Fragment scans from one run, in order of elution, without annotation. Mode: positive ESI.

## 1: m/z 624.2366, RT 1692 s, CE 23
    83.2258 87
    109.2328 100
    148.8328 83
    159.2958 91
    283.3937 91

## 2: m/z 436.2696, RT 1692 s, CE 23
    84.0964 77
    93.1237 92
    146.9997 100
    156.8271 89
    182.9035 96
    263.7376 89
    348.1621 83

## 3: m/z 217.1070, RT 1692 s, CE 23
    80.9452 18
    129.1654 17
    155.0706 37
    217.1068 100

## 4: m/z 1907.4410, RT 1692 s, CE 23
    462.2003 84
    511.5935 77
    698.4035 84
    836.3785 88
    943.5839 100
    996.7348 91

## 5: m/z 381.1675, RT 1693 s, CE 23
    199.8383 6
    202.0656 11
    312.8599 15
    345.7875 6
    381.1672 100

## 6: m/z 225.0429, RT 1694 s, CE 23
    78.0772 24
    133.1111 24
    209.0108 26
    225.0428 100

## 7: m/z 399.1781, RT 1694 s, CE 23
    87.9303 2
    202.0890 4
    256.8908 2
    267.7828 2
    399.1778 100

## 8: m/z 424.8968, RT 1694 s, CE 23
    72.9130 82
    88.0426 100
    134.1555 97
    203.0710 84
    341.9408 84

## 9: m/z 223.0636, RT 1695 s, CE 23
    88.0686 19
    110.8612 20
    223.0636 100

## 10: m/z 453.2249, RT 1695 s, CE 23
    60.0564 25
    88.9780 53
    104.0395 29
    130.0068 25
    298.2001 28
    300.8058 28
    446.9046 32
    453.2241 100

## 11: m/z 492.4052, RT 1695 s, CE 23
    60.8938 100
    74.9838 76
    76.8815 97
    327.4026 83

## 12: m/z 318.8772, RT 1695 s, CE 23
    59.4528 77
    72.5519 85
    77.9192 79
    92.8840 86
    103.7929 85
    109.3497 83
    117.6404 100
    152.6082 75
    154.3696 82
    156.5706 76
    159.4176 84
    173.4774 76

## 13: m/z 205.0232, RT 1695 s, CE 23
    88.9780 26
    110.8560 10
    176.9932 10
    205.0231 100

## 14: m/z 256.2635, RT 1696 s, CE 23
    52.0829 1
    256.2634 100

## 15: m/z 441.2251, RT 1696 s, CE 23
    78.0657 4
    243.9231 4
    246.1738 4
    264.3081 5
    441.2242 100

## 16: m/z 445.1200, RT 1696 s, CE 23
    54.9993 65
    336.2801 78
    359.0295 100
    396.1788 80

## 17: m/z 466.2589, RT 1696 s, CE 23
    53.3921 95
    57.8171 98
    59.9800 86
    60.3382 85
    74.6677 100
    113.8683 75
    128.3674 84
    254.0193 94

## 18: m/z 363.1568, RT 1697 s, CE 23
    175.8245 18
    240.8226 23
    282.3091 19
    363.1560 100

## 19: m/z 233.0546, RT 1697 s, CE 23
    52.5263 12
    66.7400 12
    67.5246 13
    88.9782 22
    168.2443 16
    233.0539 100

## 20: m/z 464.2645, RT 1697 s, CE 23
    50.9058 75
    65.9068 69
    70.9425 60
    76.9348 54
    148.9978 56
    202.0657 100
    271.0403 69
    347.6718 63

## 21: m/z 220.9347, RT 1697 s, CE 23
    53.6628 21
    68.9463 19
    71.1271 18
    73.6311 20
    90.9766 100
    95.6423 18
    97.2055 17

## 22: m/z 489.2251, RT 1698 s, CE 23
    67.9681 9
    68.9724 9
    165.9086 9
    170.1163 10
    211.1497 8
    234.0538 9
    489.2249 100

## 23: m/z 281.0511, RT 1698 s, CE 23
    54.9045 56
    126.1405 59
    128.9042 48
    137.9146 52
    143.1188 58
    157.0207 50
    160.0103 55
    202.0656 100
    235.1967 49
    243.2008 55
    281.0521 76

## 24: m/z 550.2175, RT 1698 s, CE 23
    79.9710 100
    93.9495 97
    93.9537 95
    123.0694 85
    176.1639 86
    424.4669 97

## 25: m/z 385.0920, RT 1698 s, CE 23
    52.5902 18
    73.8196 16
    103.5166 16
    120.6240 17
    121.2859 16
    321.8976 18
    385.0919 100

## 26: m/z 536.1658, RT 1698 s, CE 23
    101.0125 29
    106.8824 25
    185.0238 29
    276.1461 28
    281.0511 44
    299.0617 100
    415.0362 49
    503.1066 44

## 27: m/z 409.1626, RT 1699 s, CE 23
    124.9834 22
    221.1076 20
    228.7387 23
    247.7654 24
    256.0841 23
    281.9138 25
    409.1626 100

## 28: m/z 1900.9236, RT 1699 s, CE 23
    165.2143 65
    171.1499 68
    181.1740 71
    219.5559 71
    268.8777 68
    300.9760 67
    312.8715 78
    399.0069 71
    650.3629 66
    1259.3082 75
    1597.8214 83
    1705.2677 100
    1832.8463 79

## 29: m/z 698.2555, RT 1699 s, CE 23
    77.9718 33
    154.9338 38
    221.0841 48
    239.0953 68
    256.8286 42
    295.1027 100
    369.1223 58
    556.1974 38

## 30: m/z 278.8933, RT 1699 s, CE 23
    61.0231 52
    193.9901 54
    202.0657 100
    232.2258 56
    249.2036 59

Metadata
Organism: Homo sapiens
MS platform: Thermo Orbitrap Exploris 240
Run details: treatment: HCMV infection (TB40/E-GFP); strain: HFF-hTERT fibroblasts; time: 24 hours post infection; material: cultured fibroblast cells; sample source: Primary human fibroblast cells (HFF)
Data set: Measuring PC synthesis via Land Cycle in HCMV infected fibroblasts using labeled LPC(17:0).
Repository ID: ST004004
